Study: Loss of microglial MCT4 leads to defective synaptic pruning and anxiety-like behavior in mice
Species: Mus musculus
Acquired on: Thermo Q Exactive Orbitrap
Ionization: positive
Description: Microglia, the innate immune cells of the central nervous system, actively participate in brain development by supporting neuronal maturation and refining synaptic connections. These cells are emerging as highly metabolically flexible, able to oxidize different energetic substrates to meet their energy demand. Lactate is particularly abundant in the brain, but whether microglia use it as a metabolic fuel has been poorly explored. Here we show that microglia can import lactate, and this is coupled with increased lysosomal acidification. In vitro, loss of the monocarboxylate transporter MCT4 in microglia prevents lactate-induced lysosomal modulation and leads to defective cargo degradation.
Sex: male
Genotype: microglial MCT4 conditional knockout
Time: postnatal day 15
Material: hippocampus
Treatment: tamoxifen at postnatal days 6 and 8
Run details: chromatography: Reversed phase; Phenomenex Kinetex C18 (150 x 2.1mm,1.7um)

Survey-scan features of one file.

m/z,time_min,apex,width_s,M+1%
380.999,0.96,4.4e4,2,-
343.045,0.96,4.2e4,2,-
110.016,0.96,1.2e5,11,-
181.032,0.96,7.3e4,4,-
273.018,0.96,5.4e4,2,-
257.046,0.96,4.5e4,2,-
344.059,0.97,9.1e4,5,-
255.006,0.97,5.6e4,6,-
230.034,0.97,4.1e4,2,-
164.136,0.97,4.1e4,9,-
117.970,0.97,4.1e4,9,-
241.155,0.97,3.2e5,9,15
322.077,0.97,2.9e5,4,-
176.038,0.97,2.4e5,5,-
168.017,0.97,1.8e5,7,-
201.028,0.97,6.0e4,7,-
111.023,0.97,5.5e4,8,-
232.027,0.97,5.2e4,4,-
154.486,0.97,5.0e4,3,-
141.965,0.97,3.2e4,7,-
209.015,0.98,6.3e4,4,-
149.019,0.98,4.8e4,5,-
99.514,0.98,4.4e4,3,-
129.066,0.98,2.9e4,2,-
101.509,0.98,4.7e4,7,-
77.001,0.98,3.6e4,7,-
115.029,0.99,4.6e4,3,-
90.008,1.00,2.0e5,3,-
204.980,1.00,4.8e4,6,-
189.980,1.00,3.7e4,18,-
210.933,1.00,6.3e4,30,-
104.523,1.00,6.2e4,20,-
108.518,1.00,5.1e4,10,-
87.100,1.00,5.0e4,4,-
252.990,1.00,4.8e4,6,-
85.029,1.00,4.4e4,8,-
173.117,1.00,4.2e4,9,-
161.970,1.00,4.0e4,10,-
110.016,1.01,1.5e5,9,-
323.888,1.01,7.8e4,16,-
133.975,1.01,7.3e4,22,-
190.979,1.01,4.3e4,6,-
199.015,1.01,4.0e4,1,-
151.938,1.01,3.9e4,6,-
194.118,1.01,3.7e5,3,-
90.009,1.01,2.1e5,4,-
173.079,1.01,1.9e5,4,-
183.986,1.01,1.2e5,3,-
175.048,1.01,1.1e5,3,-
182.977,1.01,7.9e4,3,-
151.097,1.01,7.8e4,5,-
84.081,1.01,7.1e4,60,-
83.517,1.01,7.1e4,33,-
197.985,1.01,5.0e4,3,-
264.990,1.01,4.3e4,15,-
391.285,1.01,3.9e4,6,-
196.154,1.01,3.8e4,2,-
139.112,1.01,3.8e4,13,-
243.027,1.01,3.6e4,4,-
119.026,1.01,3.1e4,2,-
115.964,1.02,2.5e5,49,-
153.998,1.02,2.3e5,27,-
153.066,1.02,1.0e5,4,-
229.155,1.02,8.0e4,5,-
237.955,1.02,6.9e4,15,-
154.999,1.02,5.8e4,3,-
144.024,1.02,4.4e4,36,-
143.981,1.02,4.0e4,8,-
139.048,1.02,3.8e4,6,-
213.185,1.02,3.7e4,19,-
181.015,1.02,3.7e4,6,-
91.524,1.02,8.0e4,23,-
81.015,1.02,5.4e4,13,-
100.039,1.02,4.4e4,29,-
130.978,1.02,4.1e4,12,-
117.982,1.03,3.1e4,3,-
322.107,1.04,3.3e4,2,-
218.139,1.05,2.1e5,4,-
113.960,1.05,1.0e5,10,-
155.013,1.05,7.7e4,34,-
154.486,1.05,4.1e4,1,-
242.873,1.05,3.2e4,3,-
209.974,1.05,3.2e4,8,-
162.059,1.05,8.6e4,5,-
182.977,1.05,8.0e4,6,-
243.017,1.05,4.3e4,4,-
110.026,1.05,3.9e4,13,-
143.107,1.05,3.8e4,9,-
143.959,1.05,3.7e4,15,-
226.016,1.05,3.7e4,1,-
197.154,1.05,2.9e4,3,-
262.165,1.06,7.5e4,5,-
97.040,1.06,4.2e4,3,-
124.087,1.06,3.7e4,5,-
132.066,1.06,3.5e4,3,-
102.037,1.07,1.5e5,6,-
113.968,1.07,1.1e5,9,-
236.957,1.07,7.7e4,21,-
155.000,1.07,5.6e4,3,-
232.980,1.07,4.0e4,4,-
227.128,1.07,4.0e4,4,-
155.071,1.07,3.6e4,4,-
169.998,1.07,3.1e4,2,-
72.045,1.07,3.1e4,4,-
82.019,1.07,3.6e4,3,-
182.962,1.07,3.2e4,1,-
223.523,1.08,4.8e4,7,-
183.138,1.08,3.9e4,9,-
172.153,1.08,3.6e4,6,-
111.081,1.08,3.6e4,5,-
129.091,1.08,3.4e4,5,-
106.992,1.08,3.4e4,2,-
275.935,1.09,4.2e4,7,-
225.016,1.09,4.1e4,9,-
199.169,1.09,3.6e4,3,-
226.016,1.09,3.1e4,4,-
108.518,1.09,4.5e4,3,-
102.031,1.10,8.1e4,2,-
119.037,1.10,4.2e4,8,-
98.071,1.10,3.2e4,3,-
117.970,1.10,3.1e4,6,-
208.191,1.10,5.9e4,16,-
100.513,1.10,5.4e4,48,-
119.001,1.11,1.0e5,26,-
83.536,1.11,5.4e4,40,-
161.970,1.11,3.5e4,3,-
157.123,1.11,2.8e4,2,-
110.016,1.12,1.5e5,10,-
154.984,1.12,1.4e5,17,-
182.978,1.12,8.8e4,7,-
104.532,1.12,4.7e4,5,-
106.029,1.12,4.0e4,3,-
168.010,1.12,3.6e4,5,-
269.921,1.12,3.0e4,2,-
193.974,1.13,1.7e5,14,-
131.534,1.13,7.0e4,8,-
144.043,1.13,6.2e4,19,-
115.029,1.13,5.1e4,4,-
77.043,1.13,5.0e4,14,-
122.097,1.13,4.2e4,6,-
144.066,1.13,4.0e4,6,-
100.011,1.13,5.9e5,55,-
126.972,1.13,1.8e5,54,-
188.458,1.13,7.4e4,13,-
70.514,1.13,5.4e4,36,-
130.492,1.13,4.7e4,8,-
98.517,1.13,4.6e4,7,-
128.019,1.13,4.2e4,8,-
142.978,1.13,4.1e4,3,-
280.962,1.13,4.0e4,7,-
182.996,1.13,3.9e4,6,-
194.118,1.14,5.7e5,3,-
181.123,1.14,4.7e4,9,-
82.019,1.14,4.6e4,2,-
197.118,1.14,3.3e4,4,-
288.942,1.14,3.3e4,1,-
82.022,1.15,1.8e5,30,-
103.032,1.15,1.2e5,21,-
180.472,1.15,6.6e4,15,-
260.011,1.15,6.0e4,17,-
391.284,1.15,4.4e4,19,-
97.534,1.15,3.9e4,3,-
211.170,1.15,3.1e4,8,-
172.953,1.15,2.7e4,2,-
148.019,1.15,4.0e5,48,-
68.993,1.15,3.4e5,28,-
138.496,1.15,2.5e5,18,-
176.014,1.15,2.5e5,44,-
123.041,1.15,2.3e5,32,-
102.533,1.15,2.1e5,18,-
171.035,1.15,2.1e5,18,-
199.030,1.15,1.7e5,26,-
153.139,1.15,1.6e5,7,-
123.049,1.15,1.4e5,12,-
98.509,1.15,1.3e5,10,-
152.947,1.15,1.3e5,11,-
247.943,1.15,1.3e5,37,-
164.930,1.15,1.2e5,14,-
339.904,1.15,1.0e5,4,-
182.977,1.15,9.8e4,9,-
95.044,1.15,9.3e4,5,-
163.491,1.15,8.7e4,13,-
226.951,1.15,8.5e4,2,-
296.971,1.15,5.0e4,13,-
332.933,1.15,4.5e4,8,-
173.117,1.15,4.3e4,7,-
204.919,1.15,4.1e4,5,-
97.040,1.15,3.6e4,3,-
189.477,1.15,3.5e4,3,-
329.918,1.15,3.3e4,2,-
140.951,1.15,2.8e4,2,-
259.894,1.15,2.7e4,3,-
116.002,1.16,4.4e5,56,-
312.943,1.16,3.1e5,13,-
208.040,1.16,2.5e5,14,-
154.997,1.16,1.9e5,17,-
185.024,1.16,1.5e5,53,-
255.944,1.16,1.3e5,14,-
130.534,1.16,8.2e4,18,-
180.045,1.16,8.0e4,6,-
